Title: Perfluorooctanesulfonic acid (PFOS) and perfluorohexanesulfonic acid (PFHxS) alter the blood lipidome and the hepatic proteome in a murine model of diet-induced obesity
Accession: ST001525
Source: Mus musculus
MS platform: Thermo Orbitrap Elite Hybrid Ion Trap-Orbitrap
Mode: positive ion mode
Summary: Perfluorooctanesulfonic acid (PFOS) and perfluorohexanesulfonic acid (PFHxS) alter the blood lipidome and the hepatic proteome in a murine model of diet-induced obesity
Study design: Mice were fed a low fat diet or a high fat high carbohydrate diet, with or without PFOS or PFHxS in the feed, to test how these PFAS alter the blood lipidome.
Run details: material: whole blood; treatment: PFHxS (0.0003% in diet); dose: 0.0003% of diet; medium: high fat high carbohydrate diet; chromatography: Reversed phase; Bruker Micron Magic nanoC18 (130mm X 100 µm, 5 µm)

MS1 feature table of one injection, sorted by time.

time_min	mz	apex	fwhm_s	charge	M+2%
25.21	659.286	1.3e3	29	-	-
25.21	596.333	8.2e2	29	-	-
25.28	630.330	8.4e3	16	2	-
25.28	500.799	3.8e3	16	2	-
25.28	492.286	3.7e3	16	2	-
25.28	640.312	2.6e3	33	2	-
25.28	511.789	1.8e3	13	-	-
25.28	503.277	1.6e3	16	-	-
25.28	514.267	1.5e3	28	-	-
25.28	701.326	1.4e3	21	-	-
25.28	429.888	1.1e3	45	3	-
25.28	537.858	7.9e2	21	-	-
25.34	649.829	1.1e3	46	-	-
25.34	407.907	1.1e3	28	3	-
25.39	677.376	9.4e2	28	-	-
25.42	480.801	3.0e3	11	-	-
25.42	431.092	1.7e3	32	-	-
25.42	776.040	9.9e2	14	-	-
25.44	670.839	6.0e3	32	2	-
25.44	472.288	3.5e3	11	-	-
25.44	662.325	3.5e3	24	2	-
25.44	673.317	1.8e3	32	2	-
25.44	489.315	1.7e3	11	-	-
25.44	681.299	1.2e3	32	2	-
25.44	664.282	1.2e3	20	-	-
25.44	661.880	8.9e2	35	-	-
25.49	651.335	8.7e3	34	2	-
25.49	668.361	5.8e3	30	2	-
25.49	679.352	3.9e3	32	2	-
25.49	681.830	2.7e3	35	2	-
25.49	684.307	2.4e3	36	2	-
25.49	676.875	2.0e3	46	-	-
25.49	448.608	8.7e2	8	-	-
25.49	644.778	8.2e2	18	-	-
25.53	655.351	2.3e4	20	2	-
25.53	659.848	8.0e3	24	2	-
25.53	652.342	6.2e3	16	2	-
25.53	361.139	1.7e3	14	-	-
25.53	442.558	1.5e3	14	-	-
25.53	678.821	1.4e3	34	2	-
25.53	655.769	1.1e3	14	-	-
25.53	670.308	1.0e3	36	-	-
25.53	775.706	9.7e2	11	-	-
25.53	723.338	9.1e2	12	-	-
25.53	650.814	9.1e2	24	-	-
25.53	661.804	8.9e2	14	-	-
25.55	442.912	1.7e3	27	3	-
25.55	428.258	1.6e3	27	3	-
25.55	653.291	1.4e3	20	2	-
25.55	680.355	1.3e3	24	-	-
25.55	1089.626	1.0e3	22	-	-
25.58	422.582	3.1e3	20	3	-
25.58	444.564	2.4e3	26	3	-
25.58	536.281	1.2e3	31	-	-
25.62	514.298	3.0e3	14	2	-
25.62	522.812	2.7e3	20	2	-
25.62	429.909	2.1e3	19	-	-
25.62	435.585	2.0e3	16	-	-
25.62	533.803	1.9e3	9	-	-
25.62	441.261	1.0e3	20	-	-
25.62	642.301	8.5e2	28	-	-
25.64	682.864	1.8e3	31	-	-
25.64	531.325	1.0e3	9	-	-
25.68	706.320	2.1e3	18	2	-
25.68	613.341	7.7e2	50	-	-
25.73	681.861	6.7e3	34	2	-
25.73	692.852	4.8e3	26	2	-
25.73	494.301	3.3e3	12	2	-
25.73	502.814	3.2e3	12	-	-
25.73	698.887	1.8e3	31	-	-
25.73	513.806	1.6e3	14	-	-
25.73	647.287	1.5e3	22	-	-
25.73	516.283	1.5e3	12	-	-
25.73	478.543	1.3e3	31	-	-
25.73	511.328	1.2e3	20	-	-
25.73	703.312	1.1e3	26	-	-
25.73	701.336	1.1e3	38	-	-
25.73	692.321	8.3e2	20	-	-
25.78	666.373	2.6e4	16	2	-
25.78	672.409	2.3e4	16	2	-
25.78	677.364	1.5e4	16	2	-
25.78	673.348	8.0e3	24	2	-
25.78	690.374	5.0e3	29	2	-
25.78	459.239	4.7e3	19	3	-
25.78	444.585	3.5e3	14	3	-
25.78	701.365	3.1e3	27	2	-
25.78	703.843	2.6e3	28	2	-
25.78	684.338	2.4e3	30	2	-
25.78	450.260	2.2e3	20	3	-
25.78	455.936	1.7e3	14	-	-
25.78	695.330	1.4e3	50	2	-
25.78	666.791	1.4e3	30	2	-
25.78	579.324	8.4e2	20	-	-
25.78	547.332	7.9e2	58	-	-
25.82	437.257	5.9e3	19	3	-
25.82	442.933	3.7e3	19	3	-
25.82	451.912	2.3e3	23	3	-
25.82	457.234	1.8e3	22	3	-
25.82	664.314	1.5e3	23	2	-
25.82	457.587	1.5e3	32	3	-
25.82	686.295	1.3e3	32	2	-
25.82	655.800	1.1e3	26	-	-
25.82	675.806	1.1e3	7	-	-
25.82	683.818	1.0e3	17	-	-
25.82	724.381	8.4e2	23	-	-
25.84	448.608	1.4e3	23	3	-
25.84	700.835	8.6e2	55	-	-
25.88	434.882	6.0e3	23	-	-
25.88	454.867	4.0e3	23	-	-
25.88	450.873	2.5e3	29	-	-
25.88	544.825	1.6e3	11	-	-
25.88	436.880	1.2e3	20	-	-
25.88	717.343	9.6e2	35	-	-
25.88	466.140	8.2e2	52	-	-
25.90	536.311	1.6e3	11	-	-
25.90	675.305	1.2e3	22	-	-
25.90	656.302	8.7e2	10	-	-
25.90	677.782	8.2e2	23	-	-
25.90	576.845	7.9e2	22	-	-
25.95	430.888	1.5e4	25	1	86
25.95	428.891	7.3e3	29	-	-
25.95	452.870	3.9e3	25	-	-
25.95	456.864	1.1e3	22	-	-
25.95	889.233	8.7e2	21	-	-
26.00	696.899	1.4e4	17	2	-
26.00	694.422	1.3e4	17	2	-
26.00	688.386	1.2e4	17	2	-
26.00	451.933	7.4e3	17	3	-
26.00	699.378	7.2e3	22	2	-
26.00	695.361	6.4e3	26	2	-
26.00	703.874	5.1e3	34	2	-
26.00	457.608	3.7e3	23	3	-
26.00	712.387	3.2e3	33	2	-
26.00	524.827	2.9e3	14	-	-
26.00	459.260	2.8e3	29	3	-
26.00	464.936	2.8e3	19	3	-
26.00	473.915	2.6e3	30	3	-
26.00	466.588	2.5e3	16	-	-
26.00	706.351	2.4e3	22	2	-
26.00	723.378	2.3e3	31	2	-
26.00	472.263	1.8e3	35	3	-
26.00	470.611	1.8e3	35	3	-
26.00	728.334	1.0e3	45	2	-
26.00	690.159	8.0e2	38	-	-
26.06	714.865	3.2e3	45	2	-
26.06	516.314	2.5e3	13	2	-
26.06	463.284	1.9e3	21	3	-
26.06	725.856	1.5e3	26	2	-
26.06	493.219	1.4e3	62	3	-
26.06	720.901	1.3e3	37	-	-
26.06	466.922	9.1e2	33	-	-
26.12	680.291	9.2e2	19	-	-
26.17	669.300	1.7e3	21	2	-
26.17	705.831	1.4e3	24	-	-
26.17	677.813	1.4e3	31	2	-
26.17	750.346	1.2e3	30	-	-
26.17	710.786	9.3e2	28	-	-
26.17	832.240	8.5e2	25	-	-
26.21	473.935	3.8e3	17	3	-
26.21	728.365	1.5e3	48	-	-
26.21	708.308	1.4e3	15	-	-
26.21	688.804	1.2e3	22	2	-
26.21	486.584	1.2e3	10	-	-
26.21	699.795	7.9e2	19	-	-
26.23	699.408	2.6e4	14	2	-
26.23	707.922	1.6e4	16	2	-
26.23	718.913	8.6e3	16	2	-
26.23	716.435	7.2e3	16	2	-
26.23	725.887	3.0e3	40	2	-
26.23	734.401	2.5e3	39	2	-
26.23	736.878	2.2e3	32	2	-
26.23	477.959	1.9e3	37	3	-
26.23	507.894	1.5e3	16	3	-
26.23	697.317	1.5e3	25	2	-
26.23	686.327	1.4e3	21	2	-
26.25	466.608	7.2e3	16	3	-
26.25	717.374	4.4e3	25	2	-
26.25	721.390	4.1e3	18	2	-
26.25	488.590	3.1e3	18	3	-
26.25	479.611	2.8e3	17	3	-
26.25	486.939	2.1e3	20	-	-
26.25	747.869	1.2e3	48	2	-
26.25	481.598	1.2e3	16	-	-
26.28	710.399	6.8e3	16	2	-
26.28	472.284	4.5e3	16	3	-
26.28	485.287	2.1e3	14	3	-
26.28	555.353	1.2e3	10	-	-
26.28	728.866	9.6e2	48	-	-
26.30	538.327	3.0e3	12	2	-
26.30	546.841	2.6e3	10	2	-
26.30	557.831	1.6e3	13	2	-
26.30	456.864	1.4e3	10	-	-
26.30	549.318	1.3e3	9	-	-
26.30	560.309	1.3e3	7	-	-
26.33	745.391	1.6e3	29	2	-
26.33	487.273	1.3e3	47	-	-
26.35	735.403	1.0e3	19	-	-
26.35	414.080	9.9e2	34	-	-
26.35	417.209	9.8e2	26	-	-
26.35	448.099	7.8e2	49	-	-
26.38	488.611	2.0e3	41	-	-
26.38	498.936	9.0e2	30	-	-
26.38	684.307	8.0e2	20	-	-
26.40	721.808	1.0e3	21	-	-
26.40	353.222	9.4e2	22	-	-
26.40	496.273	8.8e2	43	-	-
26.43	740.926	3.3e3	17	2	-
26.43	355.126	2.4e3	11	-	-
26.43	739.387	2.4e3	41	2	-
26.43	719.330	1.7e3	19	-	-
26.43	499.962	1.5e3	20	-	-
26.43	743.905	1.3e3	39	-	-
26.43	756.413	1.2e3	28	-	-
26.43	727.843	1.0e3	18	-	-
26.43	670.839	9.0e2	22	-	-
26.43	742.914	8.3e2	38	-	-
26.45	729.935	5.7e3	17	2	-
26.45	732.412	2.7e3	17	2	-
26.45	494.287	2.4e3	34	3	-
26.45	691.313	2.1e3	22	2	-
26.45	432.090	1.8e3	20	-	-
26.45	631.864	8.3e2	15	-	-
26.49	721.421	1.1e4	16	2	-
26.49	481.284	6.4e3	16	3	-
26.49	486.959	4.0e3	31	3	-
26.49	413.077	3.8e3	22	-	-
26.49	738.448	3.1e3	18	2	-
26.49	488.945	2.2e3	25	-	-
26.49	699.826	1.7e3	25	2	-
26.49	492.635	1.7e3	28	3	-
26.49	710.817	1.4e3	19	-	-
26.49	495.938	1.1e3	46	-	-
26.49	651.335	8.8e2	22	-	-
26.49	489.280	8.8e2	21	-	-
26.53	503.266	2.3e3	38	3	-
26.53	743.403	1.6e3	32	1	-
26.53	522.570	1.5e3	33	3	-
26.53	501.614	1.4e3	52	3	-
26.53	708.339	1.4e3	49	2	-
26.53	732.800	9.1e2	14	-	-
26.53	684.810	8.2e2	14	-	-
26.56	452.870	4.2e3	8	-	-
26.56	747.900	1.8e3	36	2	-
26.56	433.889	1.2e3	13	-	-
26.56	758.891	1.1e3	50	2	-
26.56	730.322	1.1e3	44	-	-
26.56	613.341	7.8e2	20	-	-
26.59	568.854	3.4e3	11	2	-
26.59	560.340	3.1e3	11	2	-
26.59	577.367	1.5e3	11	-	-
26.59	579.845	1.3e3	9	2	-
26.59	493.260	9.4e2	14	-	-
26.59	597.152	8.4e2	43	-	-
26.59	702.304	8.3e2	18	2	-
26.61	767.404	1.0e3	38	-	-
26.61	756.915	1.0e3	36	-	-
26.61	750.378	8.2e2	37	-	-
26.65	510.614	9.2e2	22	-	-
26.65	778.928	8.5e2	29	-	-
26.67	743.434	4.8e3	18	2	-
26.67	751.948	3.5e3	17	2	-
26.67	523.114	2.0e3	38	-	-
26.67	503.621	1.5e3	28	3	-
26.67	507.644	1.0e3	38	-	-
26.67	516.624	9.7e2	44	-	-
26.67	498.310	8.2e2	13	-	-
26.72	495.959	6.2e3	17	3	-
26.72	501.635	3.7e3	12	3	-
26.72	517.941	1.8e3	42	3	-
26.72	762.939	1.7e3	15	2	-
26.72	761.902	1.4e3	26	-	-
26.72	500.297	1.3e3	38	-	-
26.75	508.962	1.9e3	22	3	-
26.75	754.426	1.7e3	14	2	-
26.75	760.461	1.5e3	20	2	-
26.75	514.637	1.4e3	17	3	-
26.75	741.344	1.3e3	23	-	-
26.75	769.913	1.3e3	17	2	-
26.75	752.951	1.2e3	14	-	-
26.75	713.828	1.1e3	32	-	-
26.77	503.286	1.9e3	25	-	-
26.77	507.310	1.6e3	30	-	-
26.77	507.936	1.1e3	38	3	-
26.77	507.979	9.4e2	17	-	-
26.77	645.363	8.6e2	21	-	-
26.77	513.611	7.7e2	18	-	-
26.77	866.801	7.7e2	117	-	-
26.79	761.400	1.5e3	17	-	-
26.79	732.830	1.5e3	22	2	-
26.79	721.840	1.2e3	31	2	-
26.79	752.335	1.0e3	21	-	-
26.79	743.852	8.8e2	35	2	-
26.82	713.326	1.5e3	20	-	-
26.82	537.245	1.3e3	15	-	-
26.82	741.845	9.6e2	21	2	-
26.87	590.867	3.2e3	11	2	-
26.87	582.353	3.2e3	10	2	-
26.87	730.353	1.5e3	20	2	-
26.87	599.380	1.3e3	10	-	-
26.87	773.961	1.3e3	18	2	-
26.87	601.858	1.1e3	13	-	-
26.87	582.103	1.0e3	84	-	-
26.87	724.317	8.6e2	11	-	-
26.89	765.447	2.2e3	15	2	-
26.89	517.962	1.4e3	23	3	-
26.89	521.985	1.2e3	17	3	-
26.89	593.344	1.1e3	10	-	-
26.89	783.915	7.9e2	35	-	-
26.93	510.634	4.1e3	15	3	-
26.93	516.310	2.5e3	14	3	-
26.93	529.313	1.1e3	26	3	-
26.93	510.948	8.0e2	33	-	-
26.95	401.000	7.7e2	182	-	-
26.98	414.061	1.8e3	23	-	-
26.98	551.921	1.5e3	23	3	-
26.98	530.964	1.2e3	41	3	-
26.98	784.952	1.1e3	28	-	-
26.98	522.611	1.0e3	42	-	-
26.98	783.413	9.7e2	27	-	-
26.98	537.580	9.5e2	52	-	-
26.98	1013.516	8.7e2	29	1	-
26.98	353.157	7.7e2	12	-	-
27.00	452.870	4.2e3	6	-	-
27.00	454.867	3.2e3	6	-	-
27.00	456.864	1.5e3	4	-	-
27.00	523.637	1.4e3	40	3	-
27.00	532.616	1.4e3	18	3	-
27.00	441.072	8.8e2	25	-	-
27.00	421.329	8.4e2	22	-	-
27.03	528.287	1.2e3	28	-	-
27.03	594.852	9.1e2	128	-	-
27.05	522.946	9.5e2	17	-	-
27.07	516.289	1.5e3	24	-	-
27.10	530.985	1.5e3	22	3	-
27.10	752.366	8.5e2	17	2	-
27.10	481.064	7.8e2	20	-	-
27.10	566.596	7.8e2	31	-	-
27.12	621.393	1.3e3	10	-	-
27.12	431.892	1.3e3	36	-	-
27.12	538.312	1.1e3	30	-	-
27.15	559.131	1.0e4	6	1	-
27.15	604.367	2.8e3	10	2	-
27.15	525.310	2.3e3	17	3	-
27.15	612.880	1.8e3	12	-	-
27.15	744.354	1.2e3	12	-	-
27.15	623.871	1.0e3	10	-	-
27.15	547.332	9.1e2	49	-	-
27.15	1111.289	8.7e2	24	-	-
27.17	670.174	1.4e3	134	-	-
27.17	763.357	9.5e2	36	2	-
27.17	754.843	8.7e2	25	2	-
27.17	536.661	8.6e2	22	-	-
27.20	735.339	1.2e3	22	2	-
27.20	675.890	1.1e3	13	-	-
27.20	678.367	9.0e2	41	-	-
27.20	537.287	8.2e2	50	-	-
27.26	697.401	1.1e3	27	-	-
27.28	531.299	8.8e2	15	-	-
27.28	523.972	7.8e2	14	-	-
27.30	539.985	1.6e3	39	3	-
27.34	634.893	2.2e3	10	2	-
27.34	626.380	1.6e3	12	2	-
27.34	545.661	1.3e3	10	3	-
27.36	547.313	1.0e3	13	-	-
27.36	974.813	1.0e3	304	-	-
27.36	557.638	8.6e2	39	-	-
27.39	522.320	9.1e2	17	-	-
27.39	643.407	9.1e2	10	-	-
27.43	547.291	1.1e3	18	3	-
27.43	757.352	8.5e2	34	-	-
27.43	612.359	8.2e2	12	-	-
27.45	355.126	3.0e3	13	-	-
27.50	559.131	8.9e3	11	-	-
27.50	999.288	1.2e3	11	1	-
27.50	450.873	1.1e3	25	-	-
27.55	523.278	8.1e2	17	-	-
27.57	656.906	1.4e3	9	2	-
27.60	648.393	1.8e3	12	2	-
27.67	473.936	9.3e2	16	-	-
27.67	472.284	7.7e2	19	-	-
27.71	566.637	8.5e2	32	3	-
27.76	390.254	1.4e3	28	-	-
27.76	670.151	7.7e2	76	-	-
27.78	367.269	1.3e3	39	-	-
27.78	488.590	9.5e2	30	-	-
27.78	447.273	9.1e2	8	-	-
27.80	608.210	8.6e2	33	-	-
27.80	560.670	8.3e2	14	-	-
27.80	374.102	8.1e2	16	-	-
27.84	678.919	1.9e3	8	1	-
27.84	554.660	1.0e3	25	3	-
27.86	389.251	8.2e3	28	-	-
27.86	606.828	1.3e3	21	-	-
27.86	670.405	9.2e2	10	2	-
27.95	582.103	9.7e2	36	-	-
27.95	537.245	8.3e2	11	3	-
27.95	476.003	7.8e2	20	-	-
27.97	667.176	6.9e3	1543	1	-
27.97	685.203	6.1e3	734	-	-
27.97	759.222	1.7e3	148	1	-
